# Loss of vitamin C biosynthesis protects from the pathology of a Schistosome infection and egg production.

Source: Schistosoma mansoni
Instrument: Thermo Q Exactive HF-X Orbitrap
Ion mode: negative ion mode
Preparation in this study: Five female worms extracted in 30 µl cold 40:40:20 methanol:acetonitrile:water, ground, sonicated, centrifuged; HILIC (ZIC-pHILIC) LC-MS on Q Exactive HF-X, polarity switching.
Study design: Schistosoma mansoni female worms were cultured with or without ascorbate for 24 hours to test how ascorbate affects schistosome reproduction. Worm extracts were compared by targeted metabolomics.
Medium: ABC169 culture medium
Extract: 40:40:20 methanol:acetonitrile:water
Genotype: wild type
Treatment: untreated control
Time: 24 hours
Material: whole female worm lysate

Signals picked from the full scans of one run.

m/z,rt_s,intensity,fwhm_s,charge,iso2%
224.028,67,3.2e6,7,-,-
337.311,67,2.8e6,9,-,-
421.226,67,2.6e6,12,-,-
473.282,67,2.3e6,8,-,-
281.212,67,2.2e6,10,-,-
374.245,67,1.9e6,7,-,-
218.986,67,1.8e6,8,-,-
77.817,67,1.8e6,10,-,-
298.283,67,1.6e6,10,-,-
445.187,68,3.1e6,8,-,-
139.040,68,2.9e6,6,-,-
341.306,68,2.9e6,8,-,-
183.013,68,2.9e6,11,-,-
365.343,68,2.8e6,6,-,-
409.405,68,2.5e6,11,-,-
326.315,68,2.5e6,11,-,-
367.216,68,2.5e6,9,-,-
300.491,68,2.4e6,14,-,-
337.206,68,2.4e6,11,-,-
341.270,68,2.2e6,10,-,-
363.221,68,1.9e6,7,-,-
307.195,68,1.7e6,12,-,-
309.207,68,1.5e6,8,-,-
77.851,68,1.4e6,10,-,-
324.299,68,1.4e6,7,-,-
337.238,68,1.3e6,9,-,-
77.874,68,1.2e6,12,-,-
240.059,69,3.2e6,8,-,-
323.169,69,2.4e6,9,-,-
353.200,69,2.4e6,10,-,-
416.022,69,2.4e6,10,-,-
335.190,69,2.2e6,10,-,-
313.275,69,2.0e6,11,-,-
291.210,69,2.0e6,10,-,-
327.291,69,1.7e6,6,-,-
381.374,69,1.4e6,11,-,-
337.185,69,1.2e6,7,-,-
77.885,69,9.6e5,11,-,-
255.252,70,2.8e6,11,-,-
225.395,70,2.8e6,11,-,-
301.217,70,2.5e6,11,-,-
317.250,70,2.5e6,9,-,-
253.181,70,2.5e6,10,-,-
240.063,70,1.7e6,10,-,-
235.134,70,1.6e6,11,-,-
311.175,70,1.5e6,7,-,-
111.081,70,1.3e6,15,-,-
792.555,70,1.1e6,8,-,-
353.270,70,1.1e6,11,-,-
255.215,71,3.2e6,10,-,-
283.228,71,3.1e6,11,-,-
297.148,71,2.9e6,9,-,-
240.132,71,2.7e6,11,-,-
411.323,71,2.4e6,9,-,-
417.210,71,2.0e6,12,-,-
256.309,71,1.8e6,7,-,-
299.027,71,1.7e6,10,-,-
239.096,71,1.7e6,7,-,-
329.233,71,1.5e6,10,-,-
77.828,71,1.3e6,12,-,-
117.019,71,8.7e5,10,-,-
251.129,72,3.2e6,8,-,-
883.534,72,2.8e6,8,-,-
909.550,72,2.8e6,6,-,-
239.165,72,2.3e6,11,-,-
299.223,72,2.3e6,11,-,-
421.281,72,2.2e6,5,-,-
166.040,72,2.2e6,8,-,-
267.197,72,2.1e6,8,-,-
271.155,72,2.0e6,8,-,-
379.133,72,2.0e6,5,-,-
297.207,72,1.9e6,7,-,-
335.223,72,1.6e6,9,-,-
96.960,72,1.6e6,14,-,-
285.134,72,1.5e6,12,-,-
216.168,72,1.2e6,11,-,-
219.103,73,2.8e6,9,-,-
181.160,73,2.3e6,10,-,-
285.244,73,2.2e6,12,-,-
722.513,73,2.2e6,8,-,-
237.150,73,2.0e6,11,-,-
367.065,73,1.6e6,6,-,-
267.160,73,1.4e6,12,-,-
281.176,73,1.4e6,5,-,-
317.161,73,1.0e6,7,-,-
390.240,74,2.1e6,5,-,-
863.566,74,2.1e6,6,1,-
283.155,74,2.0e6,8,-,-
220.098,74,2.0e6,6,-,-
257.176,74,2.0e6,11,-,-
285.171,74,1.7e6,9,-,-
317.197,74,1.4e6,9,-,-
201.023,76,2.2e6,5,-,-
822.566,76,2.1e6,6,-,-
287.187,76,2.1e6,8,-,-
273.135,76,1.7e6,8,-,-
207.166,76,1.5e6,6,-,-
194.082,76,9.9e5,6,-,-
137.061,76,7.3e5,7,-,-
245.140,77,2.8e6,8,-,-
255.124,77,2.5e6,14,-,-
89.024,77,2.3e6,14,-,-
179.071,77,2.1e6,5,-,-
191.108,77,2.1e6,9,-,-
193.087,77,2.1e6,10,-,-
353.234,77,1.7e6,3,-,-
299.186,77,1.6e6,8,-,-
237.113,77,1.5e6,6,-,-
153.092,77,1.4e6,10,-,-
866.592,77,1.4e6,3,-,-
195.103,77,1.2e6,8,-,-
125.097,78,3.1e6,7,-,-
183.103,78,2.9e6,8,-,-
217.108,78,2.8e6,6,-,-
259.155,78,2.6e6,7,-,-
87.009,78,2.5e6,10,-,-
241.108,78,2.5e6,8,-,-
195.066,78,2.5e6,8,-,-
200.093,78,2.4e6,3,-,-
225.113,78,2.1e6,6,-,-
478.294,78,2.0e6,3,-,-
97.066,78,1.8e6,15,-,-
167.071,78,1.8e6,6,-,-
528.309,78,1.6e6,3,-,-
229.108,78,1.6e6,6,-,-
327.254,78,1.5e6,9,-,-
158.061,78,1.5e6,5,-,-
165.056,78,1.4e6,6,-,-
273.171,78,1.4e6,6,-,-
169.098,78,1.1e6,16,-,-
177.056,78,1.0e6,3,-,-
305.161,78,1.0e6,5,-,-
85.030,78,8.3e5,5,-,-
283.119,79,2.5e6,6,-,-
435.252,79,2.3e6,5,-,-
608.393,79,1.9e6,5,-,-
391.286,79,1.6e6,3,-,-
189.113,79,1.5e6,5,-,-
236.093,79,1.4e6,5,-,-
224.166,79,1.1e6,5,-,-
306.077,80,1.2e6,3,-,-
113.024,82,8.9e5,5,-,-
135.049,82,7.7e5,7,-,-
233.104,82,7.1e5,10,-,-
125.024,82,3.9e5,17,-,-
108.045,82,2.8e5,11,-,-
156.991,85,1.8e6,16,-,-
102.056,85,1.8e6,11,-,-
178.051,85,1.3e6,10,-,-
255.310,85,1.3e6,11,-,-
149.001,85,5.4e5,15,-,-
283.355,85,4.6e5,8,-,-
149.024,85,4.5e5,17,-,-
253.131,85,3.8e5,6,-,-
130.051,85,3.1e5,10,-,-
91.055,85,2.5e5,13,-,-
182.046,85,2.5e5,13,-,-
97.029,85,2.2e5,15,-,-
120.035,85,2.1e5,7,-,-
103.040,85,1.7e5,7,-,-
156.075,85,1.7e5,8,-,-
143.035,86,8.5e5,14,-,-
109.041,86,3.8e5,10,-,-
96.970,86,3.8e5,9,-,-
146.082,86,3.5e5,7,-,-
144.045,86,3.2e5,16,-,-
176.039,86,3.1e5,9,-,-
140.072,86,2.0e5,10,-,-
123.056,86,1.9e5,22,-,-
158.046,86,1.8e5,8,-,-
164.035,86,1.6e5,24,-,-
145.062,86,1.5e5,9,-,-
277.145,86,1.4e5,9,-,-
123.045,86,1.4e5,28,-,-
100.004,86,1.2e5,25,-,-
89.024,87,2.8e6,63,-,-
179.056,87,2.1e6,17,-,-
239.077,87,1.3e6,16,-,-
98.025,87,7.1e5,43,-,-
142.051,87,4.8e5,40,-,-
129.094,87,3.0e5,10,-,-
162.020,87,2.9e5,8,-,-
71.014,87,2.3e5,10,-,-
193.062,87,2.2e5,23,-,-
123.009,87,2.1e5,7,-,-
104.035,87,1.8e5,9,-,-
209.057,87,1.5e5,15,-,-
88.040,88,1.8e6,34,-,-
113.024,88,1.2e6,10,-,-
307.112,88,1.1e6,23,-,-
133.006,88,5.5e5,17,-,-
94.030,88,5.1e5,10,-,-
121.031,88,5.0e5,14,-,-
74.025,88,4.3e5,15,-,-
161.045,88,4.3e5,22,-,-
111.009,88,3.7e5,15,-,-
138.020,88,3.6e5,17,-,-
122.033,88,2.7e5,13,-,-
217.048,88,2.6e5,10,-,-
102.020,88,2.6e5,15,-,-
114.020,88,2.4e5,43,-,-
144.992,88,2.4e5,8,-,-
110.025,88,2.4e5,18,-,-
313.238,88,2.4e5,7,-,-
144.067,88,2.4e5,8,-,-
191.056,88,2.2e5,9,-,-
140.035,88,2.2e5,7,-,-
244.100,88,2.2e5,6,-,-
326.111,88,2.2e5,28,-,-
355.168,88,2.0e5,8,-,-
141.019,88,2.0e5,10,-,-
95.025,88,1.9e5,36,-,-
163.040,88,1.9e5,11,-,-
200.039,88,1.7e5,8,-,-
184.061,88,1.5e5,15,-,-
135.048,89,1.2e6,9,-,-
112.986,89,7.1e5,14,-,-
120.038,89,4.7e5,11,-,-
86.025,89,2.6e5,15,-,-
156.001,89,1.7e5,13,-,-
256.162,89,1.5e5,8,-,-
283.274,91,5.2e5,16,-,-
118.051,91,3.3e5,15,-,-
96.009,91,3.0e5,40,-,-
72.009,91,1.3e5,8,-,-
217.062,93,3.5e5,16,-,-
112.052,93,3.0e5,47,-,-
240.081,93,1.1e5,6,-,-
123.902,94,9.0e5,10,-,-
114.936,94,6.0e5,13,-,-
205.123,94,1.4e5,14,-,-
139.051,94,1.3e5,9,-,-
893.611,94,1.1e5,7,-,-
255.156,95,1.5e6,13,-,-
255.308,95,1.1e6,14,-,-
255.226,95,1.0e6,16,-,-
139.004,95,1.5e5,13,-,-
127.051,96,1.9e5,26,-,-
165.067,98,2.0e5,32,-,-
114.056,99,1.6e6,42,-,-
255.241,99,1.0e6,28,-,-
292.083,99,5.1e5,8,-,-
229.135,99,3.0e5,21,-,-
116.035,99,2.4e5,32,-,-
225.399,99,2.3e5,8,-,-
255.249,99,2.2e5,16,-,-
207.051,99,2.2e5,28,-,-
105.960,99,1.9e5,22,-,-
255.246,99,1.9e5,14,-,-
186.158,99,1.8e5,11,-,-
219.087,99,1.5e5,11,-,-
895.626,99,1.4e5,10,-,-
295.264,99,1.2e5,20,-,-
409.405,99,1.2e5,8,-,-
313.165,99,1.1e5,9,-,-
187.007,101,1.9e6,8,-,-
132.868,101,5.0e5,23,-,-
304.237,101,1.5e5,24,-,-
339.135,101,1.3e5,10,-,-
215.165,101,1.3e5,13,-,-
197.082,101,1.3e5,10,-,-
104.035,101,1.3e5,14,-,-
70.818,101,1.2e5,6,-,-
327.181,101,1.2e5,7,-,-
239.033,102,8.3e5,25,-,-
221.801,102,2.1e5,9,-,-
277.123,102,1.5e5,7,-,-
313.079,102,1.3e5,11,-,-
135.042,103,3.8e5,8,-,-
136.040,103,3.4e5,36,-,-
220.083,103,1.6e5,24,-,-
221.067,103,1.5e5,14,-,-
214.988,103,1.5e5,10,-,-
283.278,103,1.5e5,14,-,-
153.067,103,1.3e5,8,-,-
283.228,103,1.2e5,9,-,-
113.024,104,7.8e5,55,-,-
385.975,104,3.3e5,33,-,-
473.282,104,1.6e5,14,-,-
170.833,104,1.6e5,10,-,-
109.029,104,1.5e5,17,-,-
126.056,104,1.5e5,7,-,-
201.026,104,1.2e5,5,-,-
135.075,105,9.5e5,9,-,-
212.835,105,2.5e5,9,-,-
214.833,105,2.1e5,9,-,-
134.866,105,1.5e5,23,-,-
168.989,106,3.2e6,38,-,-
158.989,107,1.1e5,9,-,-
203.869,109,1.2e5,11,-,-
167.837,110,7.9e5,7,-,-
169.834,110,6.6e5,6,-,-
126.017,110,6.6e5,47,-,-
171.832,110,1.9e5,7,-,-
212.075,111,3.1e5,43,-,-
293.180,112,5.6e5,9,-,-
465.304,112,4.6e5,12,-,-
176.984,112,3.8e5,15,-,-
96.977,112,3.1e5,6,-,-
842.586,112,2.4e5,7,-,-
71.014,112,1.9e5,27,-,-
321.211,112,1.8e5,9,-,-
843.559,112,1.4e5,16,-,-
193.070,112,1.2e5,19,-,-
172.958,113,2.1e6,14,-,-
282.252,113,6.2e5,23,-,-
259.120,113,4.8e5,12,-,-
283.274,113,4.5e5,23,-,-
225.396,113,3.4e5,16,-,-
195.139,113,3.4e5,14,-,-
122.022,113,3.0e5,10,-,-
203.104,113,2.9e5,20,-,-
90.986,113,2.7e5,9,-,-
79.957,113,2.6e5,8,-,-
256.160,113,2.5e5,18,-,-
110.993,113,2.5e5,8,-,-
820.570,113,2.3e5,12,-,-
173.958,113,2.1e5,7,-,-
78.959,113,2.1e5,10,-,-
123.012,113,1.9e5,6,-,-
232.925,113,1.9e5,28,-,-
270.102,114,2.0e6,34,1,-
149.001,114,1.2e6,17,-,-
178.051,114,8.9e5,12,-,-
75.009,114,5.6e5,39,-,-
96.970,114,5.4e5,17,-,-
283.174,114,5.0e5,10,-,-
160.061,114,5.0e5,12,-,-
203.002,114,4.6e5,16,-,-
196.065,114,3.6e5,19,-,-
159.030,114,3.3e5,8,-,-
187.061,114,2.5e5,20,-,-
246.057,114,2.3e5,26,-,-
225.008,114,2.0e5,9,-,-
89.026,114,2.0e5,55,-,-
186.056,114,1.7e5,7,-,-
183.012,114,1.7e5,20,-,-
147.030,114,1.5e5,24,-,-
571.288,114,1.3e5,15,-,-
297.153,115,2.7e6,11,1,-
76.970,115,2.6e6,15,-,-
176.093,115,2.0e6,47,-,-
599.320,115,1.8e6,12,1,-
237.092,115,1.3e6,11,-,-
255.225,115,1.2e6,14,-,-
283.256,115,9.4e5,12,-,-
95.980,115,7.6e5,11,-,-
187.109,115,7.4e5,15,-,-
185.028,115,6.4e5,15,-,-
233.104,115,6.4e5,34,-,-
303.233,115,6.3e5,12,-,-
154.947,115,6.2e5,11,-,-
248.080,115,6.2e5,16,2,-
96.977,115,6.1e5,8,-,-
199.038,115,5.4e5,12,-,-
372.312,115,5.4e5,19,-,-
116.072,115,5.1e5,10,-,-
169.017,115,4.4e5,37,-,-
178.072,115,4.1e5,15,-,-
199.072,115,4.0e5,9,-,-
385.179,115,3.8e5,15,-,-
838.561,115,3.8e5,8,1,-
819.595,115,3.6e5,12,-,-
842.556,115,3.4e5,15,-,-
299.027,115,3.4e5,12,-,-
225.088,115,3.3e5,16,-,-
186.974,115,3.3e5,11,-,-
121.041,115,3.0e5,9,-,-
232.979,115,2.8e5,10,-,-
355.168,115,2.7e5,16,-,-
270.252,115,2.7e5,14,-,-
109.942,115,2.7e5,39,-,-
167.020,115,2.7e5,14,-,-
138.987,115,2.5e5,9,-,-
109.996,115,2.4e5,12,-,-
170.997,115,2.4e5,16,-,-
436.283,115,2.3e5,26,-,-
790.560,115,2.3e5,52,-,-
197.049,115,2.2e5,18,-,-
214.189,115,2.0e5,42,-,-
218.986,115,1.9e5,15,-,-
375.031,115,1.8e5,17,-,-
893.610,115,1.7e5,52,-,-
305.249,115,1.5e5,40,-,-
845.611,115,1.5e5,16,-,-
105.936,115,1.5e5,9,-,-
421.155,115,1.3e5,7,-,-
284.357,115,1.2e5,14,-,-
255.309,116,1.6e6,10,-,-
379.252,116,9.7e5,32,1,-
217.119,116,7.2e5,22,-,-
365.267,116,5.6e5,16,-,-
885.550,116,5.2e5,15,1,-
240.970,116,5.1e5,37,-,-
255.243,116,4.7e5,11,-,-
504.177,116,3.8e5,14,-,-
231.135,116,3.7e5,16,-,-
242.967,116,3.2e5,15,-,-
331.264,116,3.2e5,16,-,-
894.622,116,2.9e5,14,-,-
